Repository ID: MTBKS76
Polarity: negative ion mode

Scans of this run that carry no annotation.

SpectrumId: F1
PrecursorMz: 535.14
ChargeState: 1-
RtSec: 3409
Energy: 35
moz: [267.04, 252.06]
relInt: [100.0, 1.5]

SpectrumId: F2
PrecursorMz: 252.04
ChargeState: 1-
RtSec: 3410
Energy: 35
moz: [223.00, 208.05, 223.96, 252.06, 132.00, 195.06, 225.02, 209.03, 196.16, 249.96, 132.95, 209.95]
relInt: [100.0, 76.1, 69.6, 31.3, 17.1, 10.3, 8.0, 7.6, 5.0, 1.9, 1.4, 1.4]

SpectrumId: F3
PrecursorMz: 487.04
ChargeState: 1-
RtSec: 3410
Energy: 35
moz: [218.84, 266.99, 160.94, 418.78, 417.93]
relInt: [100.0, 92.4, 18.2, 1.8, 1.2]

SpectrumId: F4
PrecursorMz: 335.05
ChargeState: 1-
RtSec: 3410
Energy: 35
moz: [266.98, 267.97]
relInt: [100.0, 16.5]

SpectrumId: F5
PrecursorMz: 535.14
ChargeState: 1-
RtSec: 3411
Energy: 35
moz: [267.00, 252.13]
relInt: [100.0, 1.3]

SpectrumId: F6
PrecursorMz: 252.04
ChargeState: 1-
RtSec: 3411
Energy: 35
moz: [223.04, 224.04, 208.04, 252.00, 132.09, 195.02, 209.01, 225.04, 196.01, 207.40, 210.19, 230.55, 135.05]
relInt: [100.0, 77.7, 70.0, 30.5, 16.3, 10.7, 9.9, 8.8, 5.9, 3.2, 2.1, 2.0, 1.3]

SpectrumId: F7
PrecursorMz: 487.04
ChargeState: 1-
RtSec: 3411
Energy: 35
moz: [218.95, 267.00, 160.87, 418.93, 418.08, 438.92]
relInt: [100.0, 88.3, 22.2, 1.7, 1.6, 1.3]

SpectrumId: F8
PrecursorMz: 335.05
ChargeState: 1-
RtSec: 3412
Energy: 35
moz: [266.99, 268.02]
relInt: [100.0, 14.7]

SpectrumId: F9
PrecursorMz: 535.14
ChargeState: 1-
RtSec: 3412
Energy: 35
moz: [267.02, 252.12]
relInt: [100.0, 1.4]

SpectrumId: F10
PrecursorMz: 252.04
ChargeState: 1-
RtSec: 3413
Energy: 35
moz: [223.01, 207.98, 223.99, 252.01, 132.01, 195.04, 225.06, 209.06, 196.03, 168.11, 206.88, 249.93, 210.01]
relInt: [100.0, 85.1, 81.6, 36.2, 24.3, 11.7, 10.0, 7.7, 4.2, 1.9, 1.7, 1.6, 1.5]

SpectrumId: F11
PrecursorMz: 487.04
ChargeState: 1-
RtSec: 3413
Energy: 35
moz: [218.95, 267.01, 160.97, 418.78, 438.75, 439.66, 485.26]
relInt: [100.0, 91.5, 16.7, 3.5, 1.2, 1.1, 1.1]

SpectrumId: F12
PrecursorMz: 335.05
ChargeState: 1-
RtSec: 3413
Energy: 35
moz: [267.01, 268.07]
relInt: [100.0, 16.2]

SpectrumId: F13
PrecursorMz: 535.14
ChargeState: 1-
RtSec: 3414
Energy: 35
moz: [267.04, 252.11]
relInt: [100.0, 1.3]

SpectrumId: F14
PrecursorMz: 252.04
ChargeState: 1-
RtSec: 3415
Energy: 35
moz: [222.98, 208.02, 223.98, 251.95, 131.96, 209.01, 195.00, 225.03, 196.02, 132.95, 135.00, 179.04, 209.99]
relInt: [100.0, 68.1, 66.3, 27.4, 18.7, 12.6, 11.1, 8.2, 6.6, 1.8, 1.6, 1.3, 1.0]

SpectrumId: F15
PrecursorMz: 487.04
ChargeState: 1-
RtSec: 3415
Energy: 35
moz: [218.83, 267.05, 160.92, 418.57, 417.45, 439.95]
relInt: [100.0, 85.6, 19.5, 5.5, 1.7, 1.2]

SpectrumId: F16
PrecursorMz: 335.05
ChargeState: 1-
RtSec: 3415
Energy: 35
moz: [267.01, 268.02]
relInt: [100.0, 15.7]

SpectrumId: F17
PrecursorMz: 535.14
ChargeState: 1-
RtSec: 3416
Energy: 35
moz: [267.05, 252.07]
relInt: [100.0, 1.5]

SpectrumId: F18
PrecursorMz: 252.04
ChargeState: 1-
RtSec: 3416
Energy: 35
moz: [223.02, 208.00, 224.00, 252.05, 131.94, 195.03, 208.97, 225.14, 196.15, 178.92, 133.02, 135.11, 180.06, 206.95]
relInt: [100.0, 70.4, 62.4, 35.7, 26.2, 13.9, 10.4, 7.4, 4.3, 2.2, 1.4, 1.2, 1.2, 1.1]

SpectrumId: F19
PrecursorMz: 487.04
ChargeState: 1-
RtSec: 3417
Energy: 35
moz: [267.11, 218.87, 160.90, 418.82, 438.88, 418.07, 485.22, 439.94, 416.88, 440.91, 350.70, 268.11]
relInt: [100.0, 94.4, 20.4, 7.3, 3.3, 2.4, 2.4, 1.5, 1.4, 1.3, 1.3, 1.2]

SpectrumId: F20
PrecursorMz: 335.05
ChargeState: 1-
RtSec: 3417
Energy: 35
moz: [266.98, 267.97]
relInt: [100.0, 16.3]

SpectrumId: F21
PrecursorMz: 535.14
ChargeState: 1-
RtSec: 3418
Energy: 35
moz: [266.98, 465.76]
relInt: [100.0, 1.2]

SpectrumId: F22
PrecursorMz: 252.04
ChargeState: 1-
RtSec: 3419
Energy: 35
moz: [223.02, 208.10, 223.98, 251.92, 132.06, 209.25, 196.02, 195.06, 224.99, 135.05, 210.28, 206.88, 133.02, 168.04]
relInt: [100.0, 73.3, 65.8, 33.1, 16.7, 10.6, 9.6, 7.0, 6.8, 2.7, 2.4, 1.8, 1.5, 1.1]

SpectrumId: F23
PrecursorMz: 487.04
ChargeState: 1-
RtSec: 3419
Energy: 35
moz: [218.94, 267.06, 160.95, 417.99, 418.86, 438.90, 485.33, 417.00, 440.07, 267.98, 441.96, 420.04, 220.05]
relInt: [100.0, 88.0, 20.6, 8.4, 7.8, 4.2, 3.8, 3.3, 3.1, 2.5, 1.8, 1.4, 1.2]

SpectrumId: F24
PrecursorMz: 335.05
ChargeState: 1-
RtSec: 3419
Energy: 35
moz: [267.01, 268.01]
relInt: [100.0, 17.0]

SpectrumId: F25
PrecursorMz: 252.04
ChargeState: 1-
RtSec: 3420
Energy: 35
moz: [222.95, 207.99, 223.91, 252.05, 131.94, 209.06, 195.19, 196.11, 225.11, 206.97, 180.00, 132.97]
relInt: [100.0, 74.3, 67.3, 22.4, 16.4, 9.0, 8.4, 8.0, 6.5, 2.0, 1.4, 1.1]

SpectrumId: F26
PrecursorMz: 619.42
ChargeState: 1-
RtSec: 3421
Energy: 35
moz: [551.52, 573.28, 549.51, 574.00, 550.76, 350.02, 481.72, 552.88, 238.40, 350.98, 352.98, 599.92, 601.73, 482.78]
relInt: [100.0, 78.7, 59.1, 56.9, 52.5, 51.1, 38.3, 31.3, 25.8, 23.2, 22.9, 19.9, 19.8, 18.6]

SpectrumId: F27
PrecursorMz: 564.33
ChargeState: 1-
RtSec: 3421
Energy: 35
moz: [504.16, 505.22, 517.93, 518.90]
relInt: [100.0, 22.9, 1.5, 1.4]

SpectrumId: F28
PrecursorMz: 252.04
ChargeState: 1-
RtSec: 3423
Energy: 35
moz: [222.96, 208.02, 224.02, 252.04, 132.07, 195.01, 209.09, 225.11, 196.00, 207.41, 184.98, 197.07, 135.01]
relInt: [100.0, 66.1, 61.9, 30.2, 19.5, 13.3, 8.8, 8.8, 6.7, 3.8, 2.3, 1.6, 1.5]

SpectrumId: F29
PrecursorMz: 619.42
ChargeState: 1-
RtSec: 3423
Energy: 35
moz: [573.66, 550.10, 551.12, 464.72, 574.32, 552.09, 563.11, 597.40, 349.11, 534.09, 476.96, 349.95, 473.29, 535.79]
relInt: [100.0, 52.5, 45.7, 17.7, 16.6, 15.9, 14.8, 13.5, 13.1, 10.0, 9.6, 9.2, 9.0, 8.7]

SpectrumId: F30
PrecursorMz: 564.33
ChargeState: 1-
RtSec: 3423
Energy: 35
moz: [504.13, 505.25, 494.89, 409.69, 517.99, 390.95]
relInt: [100.0, 32.2, 2.6, 1.1, 1.1, 1.0]

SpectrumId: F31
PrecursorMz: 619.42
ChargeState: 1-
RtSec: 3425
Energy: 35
moz: [573.57, 551.84, 483.71, 482.72, 349.77, 571.79, 534.76, 460.77, 558.03, 462.60, 552.53, 533.54, 600.20, 505.95]
relInt: [100.0, 54.6, 32.2, 25.3, 24.1, 19.8, 19.5, 18.3, 17.8, 17.3, 16.1, 15.3, 14.8, 14.7]

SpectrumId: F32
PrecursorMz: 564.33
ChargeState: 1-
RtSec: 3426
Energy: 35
moz: [504.19, 505.14, 494.91]
relInt: [100.0, 23.0, 1.2]

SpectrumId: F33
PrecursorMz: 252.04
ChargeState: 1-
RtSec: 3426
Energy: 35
moz: [223.01, 207.98, 224.04, 252.02, 195.00, 132.03, 225.08, 208.99, 196.13, 209.95, 184.92, 168.96, 231.00, 180.13]
relInt: [100.0, 75.4, 57.4, 30.9, 15.8, 13.7, 12.3, 12.2, 8.0, 4.0, 3.3, 3.0, 1.7, 1.4]

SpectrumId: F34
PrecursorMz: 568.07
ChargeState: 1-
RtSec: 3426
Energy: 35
moz: [347.82, 506.30, 207.10, 303.94, 500.95, 522.37, 218.91, 524.81, 521.51, 509.06, 430.83, 507.37, 255.11, 504.32]
relInt: [100.0, 25.0, 18.7, 10.4, 5.6, 5.0, 4.7, 4.2, 4.0, 3.9, 3.5, 2.8, 2.7, 2.4]

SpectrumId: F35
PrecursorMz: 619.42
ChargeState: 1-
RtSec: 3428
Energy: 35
moz: [573.64, 550.79, 552.04, 483.84, 571.91, 552.96, 574.80, 572.55, 606.31, 533.60, 349.82, 271.06, 577.32, 569.84]
relInt: [100.0, 58.1, 45.7, 43.5, 33.9, 23.2, 17.8, 16.6, 15.7, 15.0, 13.4, 12.9, 11.4, 10.9]

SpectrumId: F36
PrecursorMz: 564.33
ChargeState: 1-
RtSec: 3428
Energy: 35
moz: [504.17, 505.18, 517.33]
relInt: [100.0, 24.0, 1.8]

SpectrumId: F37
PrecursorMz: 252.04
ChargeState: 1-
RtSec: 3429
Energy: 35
moz: [222.95, 224.00, 208.12, 251.90, 132.05, 225.09, 195.10, 209.11, 196.15, 207.15, 185.09, 182.90, 196.82, 192.89]
relInt: [100.0, 71.2, 64.7, 25.4, 15.2, 12.1, 9.8, 9.6, 8.7, 4.9, 3.1, 1.9, 1.7, 1.4]

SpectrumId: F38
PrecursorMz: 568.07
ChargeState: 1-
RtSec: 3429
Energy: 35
moz: [347.86, 506.20, 304.11, 207.07, 348.98, 218.93, 521.89, 508.36, 500.69, 482.90, 483.69, 322.04, 324.90, 524.91]
relInt: [100.0, 20.3, 18.8, 18.1, 6.0, 5.0, 4.8, 4.6, 4.0, 3.5, 3.3, 2.6, 2.5, 2.4]

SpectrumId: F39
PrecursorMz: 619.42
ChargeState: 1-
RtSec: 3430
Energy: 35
moz: [573.87, 551.73, 483.86, 572.98, 571.76, 598.42, 550.78, 376.64, 604.84, 322.91, 531.94, 549.81, 601.35, 556.80]
relInt: [100.0, 55.4, 51.6, 47.5, 36.6, 23.6, 21.2, 16.2, 13.4, 12.7, 11.6, 11.5, 11.1, 10.2]

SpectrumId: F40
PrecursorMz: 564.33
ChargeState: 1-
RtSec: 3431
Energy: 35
moz: [504.16, 505.14, 516.83]
relInt: [100.0, 24.3, 2.5]

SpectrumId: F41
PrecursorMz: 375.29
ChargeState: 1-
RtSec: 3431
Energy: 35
moz: [330.86, 328.85, 330.10, 332.96, 375.42, 291.09, 331.89, 307.90, 239.88, 306.43, 247.23, 359.27, 316.69, 355.98]
relInt: [100.0, 65.3, 48.9, 30.8, 24.1, 20.4, 19.7, 14.6, 13.9, 12.3, 10.8, 9.2, 9.0, 6.9]

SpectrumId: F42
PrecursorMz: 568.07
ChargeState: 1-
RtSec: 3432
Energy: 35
moz: [347.82, 506.24, 207.07, 304.06, 521.86, 500.79, 508.56, 507.37, 218.83, 523.23, 348.77, 498.49, 432.04, 322.85]
relInt: [100.0, 19.3, 18.2, 17.0, 7.8, 6.5, 6.2, 4.6, 4.1, 2.6, 2.5, 1.8, 1.8, 1.6]

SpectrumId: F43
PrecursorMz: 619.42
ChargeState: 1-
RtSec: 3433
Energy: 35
moz: [573.71, 483.84, 482.06, 551.09, 552.07, 574.46, 464.82, 600.97, 349.12, 403.58, 572.59, 530.09, 532.92, 499.97]
relInt: [100.0, 49.0, 38.0, 37.5, 36.6, 34.5, 33.4, 31.1, 28.2, 23.6, 23.5, 22.4, 20.8, 20.6]

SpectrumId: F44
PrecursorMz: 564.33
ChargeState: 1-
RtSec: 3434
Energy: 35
moz: [504.18, 505.25, 516.90, 495.96, 496.78, 502.26, 494.66]
relInt: [100.0, 20.6, 2.6, 1.7, 1.4, 1.2, 1.2]

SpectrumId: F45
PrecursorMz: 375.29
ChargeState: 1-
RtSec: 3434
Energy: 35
moz: [330.79, 328.64, 329.61, 375.33, 305.88, 332.82, 308.18, 288.90, 357.05, 289.93, 331.82, 316.93, 219.94, 338.92]
relInt: [100.0, 42.5, 24.4, 17.3, 13.5, 12.3, 11.0, 10.1, 10.1, 8.3, 6.5, 5.5, 5.2, 4.6]

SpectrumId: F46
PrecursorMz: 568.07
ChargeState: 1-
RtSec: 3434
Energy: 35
moz: [347.79, 506.06, 304.12, 207.13, 500.58, 218.82, 521.55, 507.12, 509.00, 507.98, 348.74, 484.68, 522.39, 550.54]
relInt: [100.0, 33.8, 18.8, 11.2, 6.9, 5.5, 4.8, 4.6, 4.3, 3.6, 3.0, 2.9, 2.6, 2.3]

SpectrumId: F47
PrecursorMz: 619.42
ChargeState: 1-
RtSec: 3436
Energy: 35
moz: [573.81, 551.86, 572.57, 483.67, 548.79, 551.04, 481.64, 465.78, 559.14, 461.14, 601.05, 347.59, 571.82, 600.45]
relInt: [100.0, 59.8, 51.0, 49.9, 34.2, 33.5, 31.1, 30.1, 27.6, 26.5, 26.3, 23.8, 23.7, 19.4]

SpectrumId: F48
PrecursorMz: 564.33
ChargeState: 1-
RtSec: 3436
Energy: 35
moz: [504.21, 505.23, 494.76, 516.70, 320.93, 517.32]
relInt: [100.0, 22.3, 1.3, 1.3, 1.1, 1.1]

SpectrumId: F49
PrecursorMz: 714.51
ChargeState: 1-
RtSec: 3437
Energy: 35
moz: [279.22, 277.17, 255.29, 671.04, 452.25, 280.35, 667.52, 644.38, 278.26, 668.58, 656.34, 256.28, 460.37, 666.01]
relInt: [100.0, 49.9, 33.7, 29.6, 19.9, 16.1, 14.5, 8.6, 7.8, 6.1, 4.9, 4.3, 4.3, 3.7]

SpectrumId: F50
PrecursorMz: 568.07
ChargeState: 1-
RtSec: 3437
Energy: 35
moz: [347.86, 506.38, 304.03, 207.08, 521.85, 505.62, 507.48, 498.75, 508.45, 218.89, 510.99, 348.83, 413.36, 552.22]
relInt: [100.0, 25.6, 15.1, 10.5, 10.1, 7.1, 5.8, 4.3, 3.7, 3.2, 2.3, 2.0, 1.7, 1.6]

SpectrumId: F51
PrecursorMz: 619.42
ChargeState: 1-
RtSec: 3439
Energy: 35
moz: [483.90, 572.75, 573.70, 552.07, 484.70, 571.52, 574.50, 511.11, 550.70, 601.52, 530.03, 548.94, 600.31, 534.43]
relInt: [100.0, 57.2, 54.4, 54.0, 45.5, 37.4, 35.6, 29.4, 28.5, 26.9, 20.8, 19.2, 18.6, 17.9]

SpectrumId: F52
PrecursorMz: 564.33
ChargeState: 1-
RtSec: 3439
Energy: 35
moz: [504.19, 505.25, 517.59, 518.94, 322.80, 390.97, 495.33, 521.15, 497.23]
relInt: [100.0, 32.9, 2.4, 1.5, 1.5, 1.2, 1.1, 1.0, 1.0]

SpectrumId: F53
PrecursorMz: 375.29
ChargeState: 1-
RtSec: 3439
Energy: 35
moz: [330.87, 328.69, 329.86, 305.94, 332.13, 375.32, 332.89, 289.92, 316.96, 359.04, 357.10, 306.99, 290.66, 288.73]
relInt: [100.0, 44.7, 40.4, 33.0, 26.8, 23.3, 21.2, 18.6, 14.2, 12.5, 12.1, 10.8, 10.7, 9.6]

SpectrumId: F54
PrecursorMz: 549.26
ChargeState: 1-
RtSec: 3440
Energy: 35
moz: [218.89, 502.88, 504.66, 479.97, 501.81, 481.14, 530.73, 464.87, 482.06, 160.93, 490.98, 419.30, 219.96, 463.50]
relInt: [100.0, 30.9, 25.1, 17.8, 14.4, 13.6, 12.8, 11.9, 11.8, 10.3, 5.4, 3.9, 3.2, 3.2]

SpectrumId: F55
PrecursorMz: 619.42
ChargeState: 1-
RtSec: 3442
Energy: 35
moz: [551.90, 550.94, 572.44, 573.60, 549.85, 464.96, 562.36, 574.21, 431.64, 533.80, 608.04, 463.16, 602.14, 466.82]
relInt: [100.0, 64.7, 62.8, 62.6, 46.4, 30.5, 26.7, 24.7, 21.6, 20.7, 20.5, 19.6, 18.6, 17.7]

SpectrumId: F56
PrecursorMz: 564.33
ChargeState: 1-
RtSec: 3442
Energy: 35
moz: [504.14, 505.17, 496.75, 505.84, 478.80]
relInt: [100.0, 21.0, 1.3, 1.0, 1.0]

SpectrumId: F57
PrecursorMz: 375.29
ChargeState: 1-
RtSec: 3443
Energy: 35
moz: [329.99, 330.92, 332.93, 328.90, 359.03, 375.11, 328.22, 331.78, 372.71, 290.77, 305.87, 308.28, 287.57, 354.25]
relInt: [100.0, 75.9, 27.5, 27.1, 23.2, 22.7, 21.7, 19.1, 13.8, 12.9, 12.7, 12.5, 10.5, 8.9]

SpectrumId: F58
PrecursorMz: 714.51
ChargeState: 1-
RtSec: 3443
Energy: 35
moz: [279.27, 277.14, 255.28, 671.05, 452.28, 280.23, 278.33, 453.23, 668.41, 256.23, 667.42, 473.43, 669.29, 655.78]
relInt: [100.0, 54.9, 43.2, 28.2, 22.4, 10.0, 9.7, 9.5, 8.3, 7.4, 6.7, 5.6, 5.6, 4.0]

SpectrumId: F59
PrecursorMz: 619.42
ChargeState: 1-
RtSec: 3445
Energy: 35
moz: [573.79, 572.96, 482.43, 549.88, 551.77, 550.84, 552.92, 557.92, 209.20, 464.49, 609.97, 483.27, 571.77, 601.98]
relInt: [100.0, 38.2, 20.2, 18.0, 17.9, 15.6, 14.9, 13.3, 12.1, 11.4, 10.7, 10.7, 10.6, 9.9]

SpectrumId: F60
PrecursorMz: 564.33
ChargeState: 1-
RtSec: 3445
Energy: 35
moz: [504.15, 505.26, 516.67, 495.69, 547.26]
relInt: [100.0, 25.9, 2.1, 1.4, 1.1]

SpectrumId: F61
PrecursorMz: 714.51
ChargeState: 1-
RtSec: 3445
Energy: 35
moz: [279.26, 277.16, 255.35, 452.18, 670.99, 280.25, 473.28, 667.88, 666.87, 278.17, 256.24, 453.26, 674.19, 655.42]
relInt: [100.0, 40.2, 29.7, 28.9, 27.1, 14.5, 9.4, 8.7, 8.0, 8.0, 6.3, 5.9, 4.6, 4.1]

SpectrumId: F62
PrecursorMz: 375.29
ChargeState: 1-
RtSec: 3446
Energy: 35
moz: [330.76, 328.92, 329.82, 218.85, 331.87, 306.96, 332.87, 328.27, 262.81, 284.00, 306.01, 341.15, 375.28, 318.82]
relInt: [100.0, 42.4, 32.2, 20.7, 15.7, 15.2, 11.0, 10.4, 8.9, 8.8, 8.1, 8.0, 7.8, 7.5]

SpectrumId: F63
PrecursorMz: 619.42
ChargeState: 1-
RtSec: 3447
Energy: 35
moz: [573.92, 573.28, 550.73, 482.90, 551.65, 562.52, 574.94, 484.03, 552.59, 534.55, 600.36, 485.38, 398.42, 362.99]
relInt: [100.0, 78.2, 72.3, 47.8, 44.9, 36.7, 32.9, 29.4, 28.3, 27.7, 22.5, 21.4, 21.2, 19.2]

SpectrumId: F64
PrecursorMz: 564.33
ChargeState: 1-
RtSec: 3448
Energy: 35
moz: [504.22, 505.20, 516.88, 518.04, 496.48, 494.89]
relInt: [100.0, 22.6, 1.7, 1.5, 1.3, 1.2]

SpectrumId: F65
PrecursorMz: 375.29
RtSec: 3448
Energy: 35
moz: [330.73, 328.85, 329.77, 290.84, 331.85, 316.85, 332.80, 375.12, 232.88, 289.88, 307.09, 257.87, 305.89, 373.44]
relInt: [100.0, 45.9, 25.7, 24.2, 17.2, 10.7, 10.5, 9.2, 8.3, 7.6, 5.8, 5.6, 5.0, 4.7]

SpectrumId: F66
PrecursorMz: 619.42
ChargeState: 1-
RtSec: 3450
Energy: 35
moz: [573.84, 572.82, 552.04, 550.75, 601.20, 571.85, 482.78, 434.26, 552.84, 608.79, 445.14, 598.15, 464.75, 307.01]
relInt: [100.0, 52.5, 46.2, 41.2, 31.3, 22.6, 18.1, 13.2, 12.1, 11.9, 10.4, 10.3, 9.4, 9.2]

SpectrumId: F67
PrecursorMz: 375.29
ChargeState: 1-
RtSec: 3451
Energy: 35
moz: [330.85, 328.88, 332.76, 329.86, 331.89, 375.33, 316.06, 315.22, 312.10, 335.38, 270.32, 373.68, 305.45, 277.22]
relInt: [100.0, 49.9, 27.8, 23.9, 21.6, 17.5, 15.1, 14.9, 9.9, 9.8, 8.0, 7.8, 7.2, 6.3]

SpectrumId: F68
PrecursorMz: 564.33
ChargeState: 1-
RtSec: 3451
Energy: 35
moz: [504.18, 505.24, 496.76, 517.62, 495.03]
relInt: [100.0, 25.6, 2.6, 1.6, 1.3]

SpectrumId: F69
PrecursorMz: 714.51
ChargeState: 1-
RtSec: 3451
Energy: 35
moz: [279.30, 255.31, 277.31, 671.22, 280.15, 452.20, 668.41, 473.51, 667.31, 655.05, 669.33, 453.34, 645.58, 697.09]
relInt: [100.0, 49.1, 33.9, 32.2, 13.2, 12.8, 9.6, 6.1, 5.2, 4.6, 4.5, 4.1, 4.0, 3.9]

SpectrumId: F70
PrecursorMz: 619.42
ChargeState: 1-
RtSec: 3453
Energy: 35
moz: [573.98, 551.91, 550.64, 573.15, 465.20, 349.99, 552.75, 473.24, 559.49, 590.13, 571.60, 278.22, 461.14, 617.26]
relInt: [100.0, 62.4, 35.6, 34.4, 22.5, 16.7, 16.2, 15.0, 14.1, 13.6, 13.3, 10.3, 9.9, 9.2]

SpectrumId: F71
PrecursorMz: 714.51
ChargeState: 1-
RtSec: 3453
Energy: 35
moz: [279.23, 277.14, 255.27, 671.08, 280.22, 452.15, 278.58, 256.31, 644.39, 474.64, 656.92, 667.00, 450.06, 477.76]
relInt: [100.0, 49.9, 36.9, 33.7, 21.1, 18.9, 15.0, 7.2, 7.2, 6.2, 6.0, 5.3, 4.9, 4.0]

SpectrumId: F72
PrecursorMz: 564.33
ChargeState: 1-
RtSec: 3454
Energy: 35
moz: [504.20, 505.17, 496.82, 516.66, 419.92, 321.25]
relInt: [100.0, 27.1, 1.6, 1.1, 1.0, 1.0]

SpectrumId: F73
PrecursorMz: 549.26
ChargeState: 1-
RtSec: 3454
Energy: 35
moz: [218.93, 480.03, 502.96, 505.12, 482.08, 503.91, 501.80, 464.67, 160.90, 392.87, 493.13, 480.78, 490.58, 459.90]
relInt: [100.0, 21.0, 17.8, 12.4, 11.8, 11.6, 10.9, 10.0, 8.3, 5.7, 4.9, 4.6, 4.5, 4.5]

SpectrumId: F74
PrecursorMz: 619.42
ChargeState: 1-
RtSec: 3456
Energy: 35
moz: [550.80, 551.80, 571.85, 574.03, 482.66, 572.74, 402.25, 483.41, 581.43, 535.89, 481.84, 517.62, 573.35, 575.20]
relInt: [100.0, 90.4, 84.0, 69.9, 46.5, 39.7, 29.4, 27.7, 26.8, 24.1, 23.8, 19.5, 18.7, 18.2]

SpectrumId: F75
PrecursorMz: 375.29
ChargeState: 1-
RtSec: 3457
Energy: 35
moz: [330.81, 329.76, 331.81, 328.79, 375.30, 288.86, 357.43, 332.63, 317.09, 305.84, 290.22, 307.47, 218.97, 373.31]
relInt: [100.0, 73.6, 68.3, 65.5, 46.2, 45.6, 39.4, 38.2, 37.2, 35.3, 25.4, 17.4, 16.1, 15.0]

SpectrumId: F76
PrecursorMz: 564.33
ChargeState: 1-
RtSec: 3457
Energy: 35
moz: [504.15, 505.08, 496.84, 516.96, 426.76, 409.33, 502.38, 494.85, 391.07, 322.78]
relInt: [100.0, 28.0, 3.0, 2.8, 1.6, 1.5, 1.5, 1.5, 1.4, 1.3]

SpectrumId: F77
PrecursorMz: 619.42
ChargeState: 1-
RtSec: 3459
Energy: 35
moz: [572.65, 571.61, 483.12, 550.50, 574.07, 573.34, 575.02, 401.75, 464.91, 551.34, 535.28, 392.25, 552.00, 467.00]
relInt: [100.0, 99.9, 93.7, 67.1, 55.8, 53.4, 43.5, 37.5, 37.2, 33.4, 32.9, 31.0, 30.6, 26.4]

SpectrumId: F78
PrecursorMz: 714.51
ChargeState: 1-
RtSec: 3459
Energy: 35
moz: [279.18, 277.17, 255.28, 671.09, 452.08, 280.23, 256.32, 669.05, 644.52, 278.23, 657.58, 668.19, 646.45, 475.74]
relInt: [100.0, 53.5, 41.1, 33.3, 26.9, 9.0, 8.6, 7.7, 7.7, 7.3, 5.5, 5.1, 4.7, 4.6]

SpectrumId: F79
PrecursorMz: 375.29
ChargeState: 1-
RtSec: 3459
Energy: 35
moz: [328.76, 330.82, 329.90, 332.85, 331.55, 375.13, 357.17, 304.97, 305.89, 232.92, 334.14, 342.21, 315.97, 288.95]
relInt: [100.0, 73.8, 60.5, 40.9, 20.8, 18.3, 18.1, 13.5, 13.1, 11.0, 9.4, 9.1, 8.4, 8.3]

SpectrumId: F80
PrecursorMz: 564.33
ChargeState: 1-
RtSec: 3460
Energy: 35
moz: [504.21, 505.23, 517.03, 518.89, 496.90, 495.60, 391.11, 409.37]
relInt: [100.0, 28.2, 5.3, 3.6, 2.2, 1.7, 1.4, 1.1]

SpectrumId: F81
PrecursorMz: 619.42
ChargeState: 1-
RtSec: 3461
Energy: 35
moz: [573.74, 552.04, 560.95, 549.81, 550.56, 572.75, 488.87, 502.23, 571.85, 482.84, 483.90, 401.56, 559.36, 595.15]
relInt: [100.0, 73.7, 55.1, 52.6, 40.1, 34.9, 23.2, 20.6, 20.1, 18.8, 18.7, 18.5, 16.9, 15.6]

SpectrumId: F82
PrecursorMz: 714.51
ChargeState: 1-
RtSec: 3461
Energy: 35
moz: [279.18, 277.22, 255.27, 671.09, 452.17, 280.34, 278.25, 256.26, 669.23, 473.52, 697.44, 667.83, 459.49, 453.14]
relInt: [100.0, 62.8, 47.6, 26.5, 15.7, 14.4, 10.1, 9.4, 7.6, 6.5, 5.4, 4.3, 3.5, 3.4]

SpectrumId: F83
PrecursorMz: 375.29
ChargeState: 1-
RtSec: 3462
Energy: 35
moz: [330.69, 328.89, 329.82, 331.66, 332.92, 359.17, 290.94, 289.87, 338.79, 354.54, 318.08, 327.89, 305.88, 288.15]
relInt: [100.0, 32.0, 26.7, 24.6, 16.5, 13.7, 12.4, 11.0, 9.4, 8.2, 7.9, 7.4, 7.3, 7.2]

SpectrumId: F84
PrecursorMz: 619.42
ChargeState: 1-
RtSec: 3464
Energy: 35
moz: [573.55, 571.77, 551.85, 574.68, 572.55, 482.53, 401.72, 473.34, 550.83, 599.29, 337.94, 552.89, 538.95, 408.94]
relInt: [100.0, 72.1, 70.6, 68.8, 62.8, 58.8, 53.3, 46.1, 43.5, 35.1, 32.3, 30.9, 24.5, 23.7]

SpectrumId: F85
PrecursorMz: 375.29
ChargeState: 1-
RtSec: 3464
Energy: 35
moz: [330.77, 329.95, 331.80, 328.94, 375.27, 332.73, 317.04, 305.65, 328.21, 290.90, 356.34, 358.77, 287.90, 289.07]
relInt: [100.0, 63.9, 61.4, 47.9, 39.6, 25.0, 18.9, 14.2, 13.1, 12.8, 10.9, 9.2, 9.0, 8.5]

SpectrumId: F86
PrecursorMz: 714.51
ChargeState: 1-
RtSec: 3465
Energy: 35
moz: [279.22, 277.19, 255.21, 452.23, 671.12, 278.14, 280.36, 675.53, 667.95, 256.14, 669.06, 681.02, 655.83, 434.20]
relInt: [100.0, 58.7, 38.5, 24.4, 21.8, 19.8, 14.3, 9.3, 8.8, 7.3, 5.8, 5.4, 4.9, 4.7]

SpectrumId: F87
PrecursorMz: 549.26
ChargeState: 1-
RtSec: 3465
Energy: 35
moz: [218.99, 503.42, 502.66, 480.89, 504.65, 479.94, 160.92, 464.90, 501.72, 438.17, 505.79, 329.13, 321.23, 520.20]
relInt: [100.0, 24.1, 17.4, 13.7, 12.1, 8.6, 8.1, 6.3, 5.2, 4.8, 4.5, 4.4, 4.3, 4.2]

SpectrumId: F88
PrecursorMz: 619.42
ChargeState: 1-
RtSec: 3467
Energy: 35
moz: [573.27, 551.73, 550.81, 549.86, 552.57, 573.97, 481.67, 599.99, 474.41, 499.40, 575.60, 617.24, 483.35, 485.12]
relInt: [100.0, 84.5, 78.7, 57.3, 47.3, 43.9, 38.6, 33.8, 33.2, 32.3, 32.1, 31.0, 29.4, 29.1]

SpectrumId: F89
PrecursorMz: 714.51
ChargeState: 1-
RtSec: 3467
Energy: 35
moz: [279.23, 255.21, 277.22, 671.10, 452.24, 280.17, 278.26, 453.19, 668.49, 256.29, 696.51, 281.09, 473.32, 667.55]
relInt: [100.0, 41.7, 34.9, 26.3, 18.1, 14.7, 11.2, 7.2, 6.8, 5.1, 3.9, 3.7, 3.7, 3.1]

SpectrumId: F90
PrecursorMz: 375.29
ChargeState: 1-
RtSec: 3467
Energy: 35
moz: [330.83, 328.83, 305.79, 330.11, 318.87, 375.27, 313.11, 356.92, 331.80, 355.85, 328.13, 288.65, 333.03, 373.70]
relInt: [100.0, 50.7, 31.7, 26.5, 23.0, 17.9, 13.6, 11.4, 10.4, 10.0, 9.9, 9.2, 8.9, 7.2]

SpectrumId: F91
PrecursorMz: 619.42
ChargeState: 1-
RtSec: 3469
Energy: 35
moz: [574.01, 551.08, 573.11, 550.40, 551.85, 601.03, 607.71, 617.66, 482.95, 576.11, 464.95, 581.95, 287.06, 352.69]
relInt: [100.0, 78.7, 74.4, 36.2, 34.1, 31.5, 25.6, 24.8, 22.5, 20.3, 20.1, 19.3, 18.2, 18.1]
